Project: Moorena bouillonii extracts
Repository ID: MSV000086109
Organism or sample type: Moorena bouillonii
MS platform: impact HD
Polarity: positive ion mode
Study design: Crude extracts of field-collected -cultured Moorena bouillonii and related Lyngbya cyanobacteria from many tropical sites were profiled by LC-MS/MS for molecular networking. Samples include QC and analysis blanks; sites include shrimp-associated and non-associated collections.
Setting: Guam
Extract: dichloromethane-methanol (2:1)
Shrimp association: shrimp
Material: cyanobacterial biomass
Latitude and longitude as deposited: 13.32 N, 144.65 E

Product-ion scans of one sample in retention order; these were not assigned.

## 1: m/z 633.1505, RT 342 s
Peak m/z|Int.
73.0131|24
223.0468|83
224.0487|34
225.0449|53
226.0277|24
227.0240|25
284.9987|47
285.9975|35
286.9954|55
299.0506|62
300.0514|50
301.0493|52
343.0059|20
355.0618|85
356.0631|77
357.0602|187
358.0606|54
360.0216|28
361.0182|41
371.0915|26
373.0919|40
633.1499|1000

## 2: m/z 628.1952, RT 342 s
Peak m/z|Int.
73.0132|67
167.0344|75
223.0473|516
224.0479|101
225.0270|234
266.9854|112
281.0384|113
284.9981|370
285.9973|89
286.9965|73
299.0510|456
300.0521|121
301.0488|72
341.0086|77
355.0616|1000
356.0612|337
357.0587|199
359.0207|229
360.0226|83
371.0935|185
372.0948|59
429.0839|78

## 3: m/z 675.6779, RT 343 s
Peak m/z|Int.
256.2499|162
338.3328|1000
339.3359|249

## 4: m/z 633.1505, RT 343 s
Peak m/z|Int.
73.0136|22
167.0348|20
223.0473|84
224.0474|37
225.0447|55
284.9982|35
285.9994|28
286.9957|53
299.0504|56
300.0510|35
301.0482|51
355.0617|85
356.0613|79
357.0594|159
358.0623|48
359.0200|21
360.0220|22
361.0180|38
372.0964|22
373.0912|33
431.0790|18
633.1495|1000

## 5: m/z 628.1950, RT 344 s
Peak m/z|Int.
73.0134|71
149.0219|64
167.0345|78
223.0476|479
224.0488|100
225.0272|258
266.9855|110
281.0386|128
284.9980|398
285.9972|99
297.0706|65
299.0504|481
300.0507|138
341.0093|93
355.0616|1000
356.0621|337
357.0598|201
359.0202|249
360.0192|95
371.0936|180
372.0923|66
429.0829|82

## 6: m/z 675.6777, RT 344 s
Peak m/z|Int.
256.2496|168
257.2538|30
338.3329|1000
339.3363|255

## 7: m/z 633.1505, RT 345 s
Peak m/z|Int.
105.0409|29
117.0435|51
119.0588|29
223.0482|87
224.0474|40
225.0294|51
225.0510|42
227.0239|32
284.9969|42
286.9989|57
299.0510|77
301.0495|74
355.0635|83
356.0623|101
357.0604|156
358.0571|37
361.0164|35
373.0887|29
630.4957|64
630.5444|55
631.4974|34
633.1497|1000

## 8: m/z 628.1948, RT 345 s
Peak m/z|Int.
73.0135|75
117.0425|186
167.0339|82
223.0475|479
224.0481|88
225.0274|253
266.9863|101
281.0399|114
284.9979|404
285.9969|97
297.0701|79
299.0522|502
300.0524|131
301.0461|69
355.0612|1000
356.0630|404
357.0599|206
359.0207|234
360.0205|67
371.0949|190
429.0838|82
625.4478|60

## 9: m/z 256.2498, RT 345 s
Peak m/z|Int.
74.0257|25
88.0438|90
97.0729|23
102.0629|105
116.0828|23
141.0444|17
144.1136|23
158.1312|31
179.0854|18
212.2208|18
256.2491|1000

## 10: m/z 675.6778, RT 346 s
Peak m/z|Int.
256.2498|164
338.3326|1000
339.3359|254
340.3400|31

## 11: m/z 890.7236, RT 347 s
Peak m/z|Int.
210.1317|1000
211.1352|130
312.1700|168

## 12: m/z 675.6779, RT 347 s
Peak m/z|Int.
256.2496|189
257.2535|32
338.3326|1000
339.3357|255

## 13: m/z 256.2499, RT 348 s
Peak m/z|Int.
83.0539|27
88.0460|72
102.0621|125
116.0798|51
158.1322|34
186.1647|27
212.2148|21
254.2367|26
256.2487|1000

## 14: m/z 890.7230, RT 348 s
Peak m/z|Int.
210.1317|1000
211.1353|123
312.1696|164

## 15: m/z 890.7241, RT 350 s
Peak m/z|Int.
210.1314|1000
211.1347|143
312.1702|172
313.1729|36

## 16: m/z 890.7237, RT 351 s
Peak m/z|Int.
210.1316|1000
211.1348|134
312.1700|169

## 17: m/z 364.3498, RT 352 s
Peak m/z|Int.
69.0357|43
83.0538|135
95.0558|66
97.0351|38
97.0719|101
100.0461|63
107.0573|52
109.0727|49
111.0528|55
111.0891|47
114.0644|83
121.0747|61
125.0699|43
128.0814|53
135.0926|97
139.0877|38
149.1095|71
163.1271|56
247.2277|74
265.2392|65
282.2670|172
364.3491|1000

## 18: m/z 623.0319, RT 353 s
Peak m/z|Int.
125.9662|39
289.9314|63
290.9162|38
329.9480|37
331.9448|114
333.9407|39
351.9514|84
353.9455|37
373.9545|41
393.9645|190
395.9618|42
413.9707|127
415.9654|137
455.9826|168
457.9794|66
475.9901|204
477.9852|359
540.0039|933
541.0058|117
558.0142|297
621.3057|47
623.0314|1000

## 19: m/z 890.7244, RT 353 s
Peak m/z|Int.
210.1317|1000
211.1350|145
312.1699|157
313.1731|32

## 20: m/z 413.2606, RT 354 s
Peak m/z|Int.
81.0389|29
95.0547|35
97.0708|39
103.0226|26
105.0414|385
106.0483|34
151.0899|26
170.9845|60
188.1248|43
188.9965|213
190.1032|92
271.1958|43
292.2865|33
298.2082|25
301.1288|634
302.1320|120
308.2847|92
309.2897|39
320.2832|60
384.3518|28
411.3370|63
413.2601|1000

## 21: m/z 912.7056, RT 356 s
Peak m/z|Int.
164.0860|9
210.1326|17
262.1280|64
263.1333|8
352.1653|9
362.1866|28
363.1902|7
474.2928|6
479.2731|9
489.2906|26
490.2957|10
558.4512|11
616.3938|46
617.3978|16
628.4015|7
658.5036|18
659.5058|7
755.5047|6
785.6040|19
786.6083|7
912.7056|1000

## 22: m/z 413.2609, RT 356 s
Peak m/z|Int.
81.0376|42
103.0250|46
105.0416|1000
106.0451|82
109.0733|39
110.0327|64
124.0508|164
135.0941|47
147.0940|45
170.9841|39
188.1242|108
188.9972|163
301.1295|360
302.1317|55
308.2845|459
309.2869|103
320.2851|232
321.2862|43
384.3537|219
385.3589|44
411.3253|53
413.2606|660

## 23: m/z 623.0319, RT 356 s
Peak m/z|Int.
289.9311|42
290.9169|41
312.3164|223
313.3186|46
331.9447|112
351.9525|81
393.9632|200
395.9597|40
413.9706|122
415.9664|104
455.9824|157
457.9775|53
475.9902|171
477.9853|326
478.9870|36
540.0038|850
541.0065|94
558.0143|287
623.0314|1000

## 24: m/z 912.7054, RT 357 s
Peak m/z|Int.
210.1325|20
262.1280|62
263.1309|9
352.1658|9
362.1852|25
363.1903|5
474.2887|8
479.2685|9
489.2919|24
490.2939|9
558.4487|12
616.3951|40
617.3975|17
658.5026|22
659.5051|9
785.6053|17
786.6035|6
910.6921|6
912.7050|1000

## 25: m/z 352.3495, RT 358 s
Peak m/z|Int.
270.2664|1000
271.2697|172
352.3485|258

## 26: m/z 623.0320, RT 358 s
Peak m/z|Int.
289.9311|42
312.3157|716
313.3186|160
331.9444|96
351.9515|65
373.9575|37
393.9643|193
413.9710|97
415.9674|119
455.9832|156
457.9797|50
475.9903|165
477.9862|293
478.9863|38
540.0043|841
541.0051|88
558.0151|264
623.0315|1000

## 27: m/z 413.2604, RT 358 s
Peak m/z|Int.
103.0249|31
105.0412|1000
106.0440|88
109.0726|34
110.0318|38
124.0496|136
188.1238|90
188.9965|66
292.2887|38
301.1287|112
308.2839|409
309.2882|109
320.2840|215
321.2883|33
384.3550|192
385.3581|58
413.2605|222

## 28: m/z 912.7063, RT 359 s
Peak m/z|Int.
210.1317|14
262.1284|62
263.1329|8
352.1631|9
362.1862|32
474.2915|7
479.2668|9
489.2915|28
490.2928|8
558.4442|13
616.3933|39
617.3992|14
658.5028|15
659.5059|8
757.5737|5
785.6016|15
786.6096|8
912.7049|1000

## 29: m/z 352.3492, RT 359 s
Peak m/z|Int.
270.2666|1000
271.2699|163
352.3486|224

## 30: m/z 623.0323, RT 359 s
Peak m/z|Int.
289.9309|50
312.3162|374
313.3198|80
331.9438|89
351.9510|56
353.9493|39
393.9644|197
413.9709|105
415.9660|106
455.9841|154
457.9769|62
475.9894|167
477.9857|302
540.0039|813
541.0063|98
558.0165|265
559.0176|38
623.0316|1000

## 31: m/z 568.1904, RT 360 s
Peak m/z|Int.
73.0133|90
149.0214|100
167.0344|99
223.0470|383
224.0499|73
225.0277|226
237.0639|1000
238.0659|196
239.0636|81
281.0385|250
284.9973|274
299.0504|774
300.0518|201
301.0479|119
344.9678|79
355.0611|543
356.0624|190
357.0588|120
359.0194|92
371.0933|89
415.0304|112
565.4759|120

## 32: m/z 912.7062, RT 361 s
Peak m/z|Int.
210.1312|14
262.1280|59
263.1312|8
352.1670|7
362.1859|24
474.2906|6
479.2690|9
489.2904|23
490.2907|9
558.4489|11
616.3935|45
617.3933|16
658.5023|19
659.5103|7
785.6017|17
786.6050|7
912.7054|1000

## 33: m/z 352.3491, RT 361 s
Peak m/z|Int.
270.2665|1000
271.2697|158
352.3490|232

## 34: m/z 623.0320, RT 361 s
Peak m/z|Int.
269.9246|43
287.9355|37
289.9323|58
312.3156|280
313.3202|63
331.9438|102
351.9541|72
353.9473|43
373.9576|37
393.9635|186
395.9582|40
413.9718|116
415.9669|112
455.9823|169
457.9792|52
475.9896|188
477.9857|323
540.0037|875
541.0075|92
558.0153|279
623.0315|1000

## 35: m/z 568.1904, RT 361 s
Peak m/z|Int.
149.0222|128
167.0335|116
223.0473|361
225.0278|219
237.0639|1000
238.0660|243
239.0630|97
266.9855|101
281.0381|300
284.9981|276
285.9967|94
299.0502|822
300.0521|232
301.0476|121
344.9663|92
355.0617|641
356.0631|228
357.0596|90
359.0213|113
371.0930|120
415.0300|108
565.4749|126

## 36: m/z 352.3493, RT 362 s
Peak m/z|Int.
102.0627|33
270.2662|1000
271.2700|175
352.3492|220

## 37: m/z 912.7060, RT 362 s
Peak m/z|Int.
210.1316|13
262.1279|53
263.1291|12
352.1649|9
362.1858|23
363.1854|6
474.2878|7
479.2714|8
489.2900|21
490.2938|6
558.4502|13
616.3933|39
617.3953|12
658.5039|16
659.5040|9
785.6044|16
786.6055|8
912.7053|1000

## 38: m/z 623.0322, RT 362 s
Peak m/z|Int.
289.9322|53
291.9276|37
311.9370|37
312.3158|616
313.3191|121
329.9481|36
331.9453|90
351.9517|81
353.9464|45
393.9638|157
413.9717|112
415.9677|115
455.9821|162
457.9782|48
475.9900|191
477.9856|342
540.0040|849
541.0072|97
558.0158|265
623.0320|1000

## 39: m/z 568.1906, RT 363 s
Peak m/z|Int.
105.0405|231
149.0229|101
167.0352|138
223.0472|327
224.0494|99
225.0264|292
237.0643|1000
238.0650|157
239.0644|144
281.0384|220
284.9973|271
299.0508|915
300.0512|235
301.0483|105
355.0612|445
356.0627|185
357.0574|103
445.3737|140
565.3100|132
565.3908|121
565.4786|600
566.4828|217

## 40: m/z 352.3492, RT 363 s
Peak m/z|Int.
102.0627|31
270.2662|1000
271.2697|171
352.3485|215

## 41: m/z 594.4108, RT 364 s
Peak m/z|Int.
100.0831|41
105.0414|41
117.0431|137
210.1315|1000
211.1347|134
591.3852|32
591.4753|53
592.5092|203

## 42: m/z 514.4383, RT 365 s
Peak m/z|Int.
105.0405|74
115.0276|12
117.0426|11
119.0592|14
136.0379|11
145.0797|10
167.9741|16
200.1266|29
212.1274|32
231.1000|19
251.1789|13
392.3476|27
426.3307|17
481.4478|26
482.4530|16
511.2909|13
511.3804|13
511.4201|10
511.4602|41
512.4321|35
512.4679|29
514.4377|1000

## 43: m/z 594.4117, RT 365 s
Peak m/z|Int.
100.0833|33
105.0405|35
117.0431|109
210.1315|1000
211.1348|170
503.2462|80
591.4746|52
592.5085|199

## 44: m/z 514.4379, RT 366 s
Peak m/z|Int.
95.0566|10
100.0816|19
105.0414|76
106.0437|11
117.0415|14
121.0380|13
133.0791|11
173.1104|12
200.1242|31
212.1270|40
231.1020|10
251.1850|17
392.3419|21
481.4488|44
482.4536|31
511.2896|28
511.3855|16
511.4568|41
512.2864|13
512.4221|57
512.4800|24
514.4376|1000

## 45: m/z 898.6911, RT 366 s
Peak m/z|Int.
113.0324|13
117.0426|20
133.0772|17
164.0841|23
210.1311|51
248.1142|38
262.1257|23
348.1721|13
414.3644|18
475.2799|33
479.2718|15
602.3782|52
615.3977|21
617.4131|16
629.4125|19
644.4846|19
895.5525|31
896.3832|13
896.5024|15
896.5887|16
896.7266|50
898.6893|1000

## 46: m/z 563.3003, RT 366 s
Peak m/z|Int.
105.0415|49
434.2427|23
435.2489|61
436.2508|24
447.2117|29
461.2245|20
501.2281|29
502.2296|12
503.2025|22
507.2769|19
522.4301|13
534.2584|21
535.2719|85
535.2985|78
536.3060|47
560.3928|15
560.4708|33
560.5312|16
561.2830|19
561.3817|31
561.4756|20
563.3002|1000

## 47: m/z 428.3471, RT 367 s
Peak m/z|Int.
95.0554|21
105.0414|621
106.0448|51
107.0572|28
109.0732|21
110.0324|26
111.0167|72
121.0750|21
122.0703|25
123.0909|22
148.0536|50
167.0864|25
181.1017|20
195.1199|23
209.1358|22
214.1055|73
306.2679|39
382.3390|28
410.3357|97
411.3394|26
412.3502|23
428.3467|1000

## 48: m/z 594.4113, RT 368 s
Peak m/z|Int.
100.0832|35
105.0416|40
117.0425|136
210.1316|1000
211.1352|163
503.2397|75
549.2846|41
591.4651|48
592.5068|184

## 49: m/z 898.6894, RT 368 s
Peak m/z|Int.
117.0417|16
164.0855|29
173.1121|21
210.1346|21
211.1362|22
219.1000|15
248.1118|27
262.1286|38
348.1667|18
474.3115|22
475.2657|20
502.3186|15
602.3804|64
603.3797|20
630.4172|16
895.5897|20
895.6412|17
896.5020|27
896.5714|26
896.6351|21
896.7404|54
898.6887|1000

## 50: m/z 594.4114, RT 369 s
Peak m/z|Int.
100.0831|35
117.0434|114
210.1314|1000
211.1345|109
503.2429|46
591.4583|38
592.5045|158

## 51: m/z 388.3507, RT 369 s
Peak m/z|Int.
103.0252|36
105.0412|1000
106.0447|113
122.0700|225
149.0013|60
284.2831|59
321.2792|33
388.3507|389

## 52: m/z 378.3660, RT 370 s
Peak m/z|Int.
95.0544|7
97.0714|7
98.0298|14
105.0407|15
109.0710|8
110.0323|9
111.0398|10
112.0474|9
123.0919|9
124.0505|8
133.0772|7
138.1046|10
159.0950|9
161.1110|8
168.1171|48
169.1217|13
180.1184|7
182.1340|21
184.1136|15
308.2842|153
309.2874|27
378.3661|1000

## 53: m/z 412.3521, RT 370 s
Peak m/z|Int.
103.0246|19
105.0417|431
106.0450|52
145.0762|13
174.1084|46
250.2008|15
308.2838|158
309.2903|28
320.2836|57
321.2851|19
368.3832|13
384.3559|135
385.3600|45
410.3396|19
412.3505|1000

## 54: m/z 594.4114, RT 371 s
Peak m/z|Int.
100.0833|38
117.0432|107
210.1320|1000
211.1342|146
503.2414|54
591.4655|35
592.5078|134

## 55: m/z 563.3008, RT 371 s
Peak m/z|Int.
105.0425|28
235.1292|17
435.2480|35
436.2523|17
447.2156|36
448.2204|19
461.2322|18
501.2223|14
502.2273|13
507.2678|15
517.2534|17
522.4276|13
534.2588|16
535.2753|78
536.2776|23
536.3080|29
560.4024|19
560.4830|13
560.5341|14
561.4073|28
561.4600|20
563.3002|1000

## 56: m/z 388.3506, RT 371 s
Peak m/z|Int.
97.0727|40
103.0267|37
105.0415|1000
106.0452|140
109.0716|36
122.0702|306
149.0001|108
225.0226|33
284.2815|120
386.2603|52
388.3484|429

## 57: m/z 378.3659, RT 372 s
Peak m/z|Int.
81.0380|7
95.0571|9
97.0706|6
98.0310|9
109.0741|7
111.0396|6
112.0483|11
124.0521|5
166.1037|7
167.1093|8
168.1174|47
169.1196|8
182.1347|25
308.2843|121
309.2869|19
310.2919|6
322.3014|6
378.3661|1000

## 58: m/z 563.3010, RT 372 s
Peak m/z|Int.
105.0417|41
208.1426|17
235.1357|17
311.2450|19
433.1945|16
435.2486|36
447.2129|41
461.2264|16
501.2267|66
502.2265|24
503.2279|23
517.2599|19
519.2336|18
534.2609|28
535.3030|102
536.2729|32
536.3065|26
560.4346|27
560.5276|36
561.4083|58
561.4758|35
563.2993|1000

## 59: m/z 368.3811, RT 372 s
Peak m/z|Int.
95.0558|27
111.0143|44
121.0737|28
165.9558|174
166.9635|148
167.9720|29
170.1343|25
199.9477|702
200.9489|52
201.9431|92
284.2835|78
285.2857|27
296.2821|33
298.2998|188
299.3030|37
366.3656|303
368.3805|1000

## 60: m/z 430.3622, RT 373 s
Peak m/z|Int.
79.0255|22
93.0408|22
105.0401|75
106.0447|21
121.0750|34
123.0934|32
148.0520|50
149.1104|29
165.0702|65
167.9753|25
179.0884|29
205.1049|22
214.1075|28
232.1154|27
311.2826|36
360.3565|30
396.2017|45
427.3086|22
428.2964|22
428.3435|73
428.4225|55
430.3610|1000

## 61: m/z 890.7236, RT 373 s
Peak m/z|Int.
210.1317|1000
211.1350|140
312.1705|139

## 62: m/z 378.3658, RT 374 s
Peak m/z|Int.
83.0537|5
95.0554|6
98.0311|11
109.0725|5
110.0315|7
111.0388|15
112.0482|12
149.1085|5
166.1009|9
167.1101|8
168.1164|51
169.1201|15
182.1341|17
308.2839|113
309.2883|27
378.3657|1000

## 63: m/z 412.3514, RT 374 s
Peak m/z|Int.
103.0255|20
105.0413|516
106.0455|44
110.0330|26
174.1075|28
214.1083|20
308.2830|133
309.2899|37
320.2859|49
384.3550|169
385.3585|46
410.3361|83
412.3510|1000
